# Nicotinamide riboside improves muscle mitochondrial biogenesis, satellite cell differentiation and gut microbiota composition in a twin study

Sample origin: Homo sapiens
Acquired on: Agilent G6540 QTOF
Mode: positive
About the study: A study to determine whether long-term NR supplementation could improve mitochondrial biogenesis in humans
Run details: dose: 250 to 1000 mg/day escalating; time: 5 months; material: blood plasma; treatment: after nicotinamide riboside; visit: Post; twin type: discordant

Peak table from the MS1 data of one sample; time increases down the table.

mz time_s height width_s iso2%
142.096 54 4.9e2 13 -
216.196 54 4.3e2 5 -
147.983 54 4.1e2 6 -
336.217 54 2.0e3 4 -
192.139 54 1.8e3 30 -
805.620 54 1.8e3 6 -
412.286 54 1.5e3 2 -
371.326 54 1.3e3 2 -
440.339 54 1.1e3 3 -
755.359 54 1.1e3 5 -
287.234 54 9.4e2 5 -
803.605 54 8.5e2 5 -
364.142 54 6.2e2 9 -
245.195 54 5.7e2 5 -
218.077 54 4.9e2 10 -
139.123 55 2.1e3 10 -
456.332 55 1.7e3 3 -
384.348 55 1.5e3 18 -
428.338 55 1.1e3 18 -
167.056 55 1.1e3 6 -
738.354 55 9.1e2 4 -
833.647 55 8.3e2 5 -
210.160 55 8.0e2 11 -
825.685 55 7.2e2 3 -
330.100 55 6.8e2 4 -
793.598 55 6.1e2 7 -
835.664 55 5.2e2 4 -
59.060 55 3.9e2 12 -
129.102 56 2.2e3 3 -
466.245 56 1.6e3 4 -
132.102 56 1.5e3 27 -
1073.686 56 1.3e3 2 -
312.156 56 1.2e3 8 -
707.596 56 9.1e2 3 -
374.140 56 8.7e2 3 -
234.222 56 8.5e2 8 -
229.199 56 8.0e2 15 -
1097.686 56 6.7e2 2 -
237.233 56 5.8e2 41 -
144.103 56 5.5e2 2 -
